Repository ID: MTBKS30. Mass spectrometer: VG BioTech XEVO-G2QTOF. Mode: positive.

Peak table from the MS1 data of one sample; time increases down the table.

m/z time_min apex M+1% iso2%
91.507 9.66 1.6e2 - -
149.932 9.66 1.4e2 - -
140.989 9.66 1.3e2 - -
281.244 9.66 1.3e2 - -
255.226 9.66 2.4e2 - -
381.077 9.66 1.8e2 - -
127.040 9.67 1.4e2 - -
112.518 9.68 3.3e2 - -
140.995 9.68 1.9e2 - -
143.959 9.68 1.3e2 - -
185.989 9.68 1.3e2 - -
113.017 9.69 4.0e2 - -
163.041 9.69 2.2e2 - -
223.984 9.70 1.8e2 - -
131.534 9.70 2.2e2 - -
142.124 9.71 3.2e2 - -
279.232 9.71 2.3e2 17 -
182.961 9.71 1.7e2 - -
128.108 9.71 1.6e2 - -
256.917 9.71 1.3e2 - -
195.994 9.71 1.7e2 - -
160.092 9.71 1.5e2 - -
147.077 9.71 1.4e2 - -
381.085 9.72 1.5e2 - -
284.916 9.72 1.3e2 - -
256.234 9.72 1.2e2 - -
176.096 9.72 1.2e2 - -
94.046 9.73 1.6e2 - -
147.930 9.73 1.3e2 - -
149.930 9.74 1.5e2 - -
284.912 9.75 1.8e2 - -
130.048 9.75 1.6e2 - -
151.035 9.75 2.6e2 - -
156.988 9.76 1.5e2 - -
114.015 9.76 1.8e2 - -
223.987 9.77 2.5e2 - -
113.015 9.77 3.4e2 - -
454.290 9.77 3.4e2 - -
188.958 9.77 2.0e2 - -
182.961 9.79 1.7e2 - -
284.915 9.79 1.3e2 - -
141.983 9.79 2.8e2 - -
140.997 9.80 1.7e2 - -
158.961 9.80 1.6e2 - -
148.059 9.80 1.4e2 - -
283.261 9.80 1.4e2 - -
110.019 9.83 2.7e2 - -
91.503 9.83 2.1e2 - -
102.034 9.83 1.9e2 - -
355.100 9.83 1.3e2 - -
295.233 9.83 1.5e2 - -
454.299 9.83 1.5e2 - -
130.051 9.84 2.4e2 - -
176.090 9.84 2.6e2 - -
279.230 9.84 2.3e2 - -
255.234 9.85 3.6e2 - -
140.995 9.85 2.5e2 - -
255.231 9.86 3.7e2 - -
163.036 9.86 2.6e2 - -
94.045 9.86 1.8e2 - -
284.914 9.86 1.6e2 - -
141.001 9.86 1.3e2 - -
393.053 9.86 1.3e2 - -
153.126 9.87 1.4e2 - -
497.340 9.87 1.3e2 - -
158.959 9.87 2.0e2 - -
141.986 9.87 1.4e2 - -
109.520 9.87 1.2e2 - -
381.077 9.88 1.9e2 - -
522.352 9.88 2.9e2 - -
213.188 9.89 1.2e2 - -
335.195 9.89 1.6e2 - -
147.075 9.89 1.3e2 - -
160.097 9.89 2.2e2 - -
279.235 9.90 1.9e2 - -
132.530 9.90 1.3e2 - -
142.988 9.90 1.2e2 - -
112.518 9.91 3.4e2 - -
111.518 9.91 2.9e2 - -
223.984 9.91 2.1e2 - -
151.037 9.91 1.6e2 - -
148.062 9.91 1.4e2 - -
140.995 9.91 1.5e2 - -
147.934 9.91 1.4e2 - -
281.245 9.92 2.4e2 - -
182.965 9.92 1.3e2 - -
140.993 9.92 1.2e2 - -
297.241 9.92 1.3e2 - -
141.985 9.93 1.7e2 - -
255.231 9.93 3.3e2 - -
101.072 9.94 1.5e2 - -
522.368 9.94 1.3e2 - -
160.094 9.95 3.0e2 - -
158.961 9.95 2.2e2 - -
128.106 9.95 1.9e2 - -
223.988 9.95 1.9e2 - -
113.017 9.95 3.3e2 - -
110.020 9.95 2.1e2 - -
156.990 9.95 2.0e2 - -
284.915 9.96 1.7e2 - -
284.910 9.96 1.9e2 - -
283.263 9.96 1.7e2 - -
648.209 9.96 1.4e2 - -
140.997 9.97 2.9e2 - -
178.989 9.97 1.3e2 - -
163.034 9.97 1.8e2 - -
94.043 10.00 2.7e2 - -
279.232 10.00 2.6e2 - -
176.091 10.00 2.2e2 - -
224.160 10.00 1.9e2 - -
130.044 10.00 1.8e2 - -
101.067 10.00 1.6e2 - -
171.147 10.00 1.5e2 - -
165.987 10.00 1.3e2 - -
140.995 10.01 2.0e2 - -
153.128 10.01 1.2e2 - -
102.034 10.02 1.6e2 - -
163.042 10.02 1.4e2 - -
128.109 10.02 1.3e2 - -
381.081 10.02 1.2e2 - -
317.113 10.02 2.2e2 - -
91.503 10.02 2.3e2 - -
283.261 10.03 2.5e2 - -
279.163 10.03 2.2e2 - -
317.115 10.03 2.0e2 - -
160.098 10.03 1.6e2 - -
142.127 10.03 1.6e2 - -
140.991 10.03 1.3e2 - -
279.228 10.03 2.0e2 - -
195.992 10.03 1.3e2 - -
224.164 10.04 2.1e2 - -
223.988 10.04 2.0e2 - -
160.982 10.04 1.2e2 - -
176.093 10.05 2.9e2 - -
156.992 10.05 2.5e2 - -
160.093 10.05 1.8e2 - -
90.510 10.05 1.9e2 - -
223.991 10.06 1.8e2 - -
160.098 10.06 1.7e2 - -
279.158 10.07 2.5e2 - -
190.958 10.07 1.6e2 - -
114.014 10.07 1.4e2 - -
147.931 10.07 1.9e2 - -
205.086 10.07 1.5e2 - -
128.106 10.07 1.5e2 - -
381.078 10.08 1.9e2 - -
163.034 10.08 1.9e2 - -
94.043 10.08 1.6e2 - -
522.360 10.08 2.6e2 - -
165.983 10.08 1.4e2 - -
522.343 10.08 1.3e2 - -
182.966 10.08 1.2e2 - -
142.118 10.09 1.4e2 - -
90.508 10.09 3.7e2 - -
281.243 10.09 1.6e2 - -
148.058 10.09 1.4e2 - -
142.988 10.10 1.4e2 - -
156.991 10.10 2.3e2 - -
132.529 10.10 1.6e2 - -
281.250 10.10 1.3e2 - -
163.038 10.11 3.0e2 - -
147.928 10.11 2.0e2 - -
141.978 10.11 1.4e2 - -
283.258 10.11 2.9e2 - -
522.364 10.11 2.2e2 - -
205.088 10.11 1.9e2 - -
279.232 10.11 1.7e2 - -
255.234 10.12 2.1e2 - -
160.090 10.12 1.3e2 - -
195.993 10.12 1.3e2 - -
137.964 10.12 1.2e2 - -
148.059 10.13 2.0e2 - -
149.930 10.13 1.5e2 - -
148.062 10.13 3.2e2 - -
109.521 10.13 1.4e2 - -
112.521 10.14 3.8e2 - -
130.050 10.14 2.5e2 - -
176.093 10.14 2.3e2 - -
140.995 10.14 2.1e2 - -
284.911 10.14 1.9e2 - -
190.959 10.14 1.9e2 - -
91.504 10.14 2.9e2 - -
142.118 10.14 1.7e2 - -
286.900 10.15 1.2e2 - -
110.020 10.17 2.7e2 - -
182.962 10.17 2.1e2 - -
94.044 10.17 1.6e2 - -
102.033 10.17 1.6e2 - -
142.126 10.17 3.0e2 - -
141.984 10.17 2.1e2 - -
224.164 10.19 2.0e2 - -
295.222 10.19 1.4e2 - -
142.086 10.19 1.8e2 - -
113.016 10.19 3.8e2 - -
156.991 10.19 2.4e2 - -
255.231 10.19 2.0e2 - -
160.092 10.20 1.8e2 - -
321.218 10.20 1.5e2 - -
153.125 10.20 1.4e2 - -
91.508 10.20 1.4e2 - -
171.149 10.21 1.2e2 - -
147.932 10.21 1.2e2 - -
267.265 10.21 1.9e2 - -
148.063 10.22 1.4e2 - -
142.123 10.22 3.4e2 - -
284.907 10.22 1.6e2 - -
141.982 10.23 2.5e2 - -
176.089 10.23 2.4e2 - -
449.111 10.23 1.6e2 - -
130.050 10.23 3.3e2 - -
158.959 10.24 1.8e2 - -
132.530 10.24 1.8e2 - -
190.957 10.24 1.6e2 - -
151.032 10.25 1.4e2 - -
281.246 10.25 1.3e2 - -
381.084 10.25 2.1e2 - -
267.267 10.25 1.4e2 - -
156.991 10.26 2.5e2 - -
256.915 10.26 1.3e2 - -
176.092 10.26 2.5e2 - -
110.019 10.27 2.3e2 - -
284.912 10.27 2.2e2 - -
104.104 10.27 1.2e2 - -
190.954 10.28 1.9e2 - -
188.959 10.29 1.7e2 - -
94.046 10.29 1.2e2 - -
128.106 10.29 2.5e2 - -
90.498 10.29 1.7e2 - -
178.993 10.29 1.4e2 - -
171.147 10.29 1.4e2 - -
163.042 10.30 2.4e2 - -
85.074 10.30 1.5e2 - -
158.962 10.30 1.4e2 - -
163.037 10.31 2.7e2 - -
335.201 10.31 1.3e2 - -
284.901 10.31 1.3e2 - -
156.988 10.31 2.0e2 - -
149.929 10.31 1.4e2 - -
281.247 10.32 2.5e2 - -
101.069 10.32 1.7e2 - -
279.232 10.32 1.4e2 - -
91.501 10.32 2.1e2 - -
142.123 10.35 3.9e2 - -
140.992 10.35 2.2e2 - -
131.533 10.35 2.1e2 - -
147.931 10.35 1.6e2 - -
255.230 10.35 1.4e2 - -
130.053 10.35 1.2e2 - -
128.106 10.35 2.5e2 - -
149.022 10.35 1.7e2 - -
190.956 10.35 1.4e2 - -
223.989 10.36 2.6e2 - -
178.988 10.36 1.5e2 - -
381.081 10.36 1.7e2 - -
224.166 10.36 1.4e2 - -
188.963 10.36 1.3e2 - -
156.994 10.37 1.3e2 - -
223.984 10.38 2.4e2 - -
109.520 10.38 1.7e2 - -
91.503 10.38 3.0e2 - -
101.070 10.38 2.2e2 - -
279.226 10.38 1.5e2 - -
163.032 10.38 1.2e2 - -
381.074 10.39 2.1e2 24 -
94.044 10.39 1.6e2 - -
131.534 10.39 3.4e2 - -
141.983 10.39 2.4e2 - -
85.078 10.39 1.3e2 - -
224.160 10.40 1.3e2 - -
130.051 10.40 2.7e2 - -
188.955 10.40 1.8e2 - -
223.992 10.41 3.6e2 - -
156.988 10.41 2.4e2 - -
255.232 10.41 1.8e2 - -
128.110 10.41 1.2e2 - -
176.091 10.41 2.4e2 - -
224.166 10.41 2.2e2 - -
131.532 10.41 2.8e2 - -
182.962 10.41 2.4e2 - -
186.979 10.42 2.9e2 - -
151.036 10.42 2.2e2 - -
171.150 10.42 1.4e2 - -
267.267 10.43 1.4e2 - -
223.983 10.43 1.3e2 - -
156.991 10.43 2.4e2 - -
255.221 10.43 1.4e2 - -
186.983 10.44 3.8e2 - -
158.959 10.44 1.3e2 - -
449.098 10.44 1.2e2 - -
255.211 10.45 3.3e2 - -
112.521 10.45 2.4e2 - -
140.994 10.45 2.3e2 - -
182.965 10.45 1.7e2 - -
147.929 10.45 1.3e2 - -
284.267 10.46 2.0e2 - -
160.981 10.47 1.4e2 - -
99.512 10.47 1.2e2 - -
267.265 10.47 1.9e2 - -
182.961 10.48 2.5e2 - -
131.529 10.48 2.3e2 - -
156.991 10.48 2.2e2 - -
140.996 10.48 2.1e2 - -
188.955 10.48 1.5e2 - -
173.131 10.48 3.1e2 - -
255.228 10.48 2.2e2 - -
160.985 10.48 1.5e2 - -
195.991 10.48 1.3e2 - -
163.039 10.49 3.5e2 - -
85.077 10.49 1.6e2 - -
281.254 10.49 1.5e2 - -
156.988 10.49 2.0e2 - -
171.145 10.49 1.2e2 - -
284.914 10.52 2.5e2 - -
449.107 10.52 1.4e2 - -
297.252 10.52 1.2e2 - -
283.255 10.52 2.9e2 - -
130.051 10.52 2.2e2 - -
188.958 10.53 1.2e2 - -
284.263 10.53 1.4e2 - -
147.076 10.53 1.6e2 - -
190.952 10.55 1.6e2 - -
147.930 10.55 1.5e2 - -
186.990 10.55 1.2e2 - -
142.123 10.55 1.3e2 - -
190.958 10.56 1.6e2 - -
355.101 10.56 1.5e2 - -
142.116 10.56 1.4e2 - -
186.978 10.57 3.1e2 - -
141.983 10.57 2.2e2 - -
171.152 10.57 1.4e2 - -
199.164 10.57 1.3e2 - -
91.504 10.58 2.5e2 - -
284.911 10.59 3.1e2 - -
182.965 10.61 1.7e2 - -
188.957 10.61 1.4e2 - -
223.989 10.61 3.4e2 - -
141.979 10.61 1.4e2 - -
160.090 10.61 1.2e2 - -
111.525 10.62 2.8e2 - -
140.998 10.62 1.9e2 - -
153.128 10.62 1.7e2 - -
267.274 10.63 2.0e2 - -
286.909 10.63 2.0e2 - -
224.991 10.63 1.2e2 - -
284.906 10.63 2.1e2 - -
149.021 10.64 1.2e2 - -
91.507 10.64 1.5e2 - -
140.991 10.64 1.5e2 - -
186.979 10.65 2.4e2 - -
182.961 10.65 2.3e2 - -
255.233 10.65 1.5e2 - -
267.265 10.66 1.3e2 - -
182.965 10.66 2.4e2 - -
160.095 10.66 2.3e2 - -
141.982 10.67 2.6e2 - -
284.915 10.67 2.0e2 - -
284.264 10.67 1.5e2 - -
131.535 10.69 2.8e2 - -
283.268 10.69 2.8e2 - -
101.069 10.69 1.6e2 - -
112.514 10.69 1.5e2 - -
158.959 10.69 1.3e2 - -
195.991 10.70 1.4e2 - -
223.993 10.70 2.6e2 - -
182.961 10.70 1.6e2 - -
224.166 10.71 1.8e2 - -
85.077 10.71 1.6e2 - -
171.147 10.71 1.3e2 - -
255.236 10.71 1.8e2 - -
112.518 10.72 3.1e2 - -
91.503 10.72 2.5e2 - -
224.162 10.72 1.8e2 - -
130.049 10.72 1.5e2 - -
190.953 10.72 1.4e2 - -
286.908 10.73 1.6e2 - -
131.531 10.73 2.6e2 - -
132.533 10.73 1.4e2 - -
101.072 10.73 1.8e2 - -
195.995 10.74 1.6e2 - -
128.109 10.74 1.8e2 - -
160.983 10.74 1.3e2 - -
224.167 10.75 3.1e2 - -
113.015 10.75 2.2e2 - -
110.022 10.75 2.0e2 - -
267.263 10.75 1.9e2 - -
156.990 10.75 1.8e2 - -
255.226 10.75 1.8e2 - -
163.041 10.75 1.6e2 - -
140.994 10.75 2.6e2 - -
141.988 10.75 1.5e2 - -
256.915 10.75 1.3e2 - -
284.911 10.76 2.9e2 - -
132.530 10.76 1.5e2 - -
128.105 10.77 2.9e2 - -
188.957 10.77 1.4e2 - -
90.501 10.77 2.3e2 - -
131.534 10.78 2.2e2 - -
149.932 10.78 1.8e2 - -
85.076 10.78 1.3e2 - -
223.993 10.78 1.2e2 - -
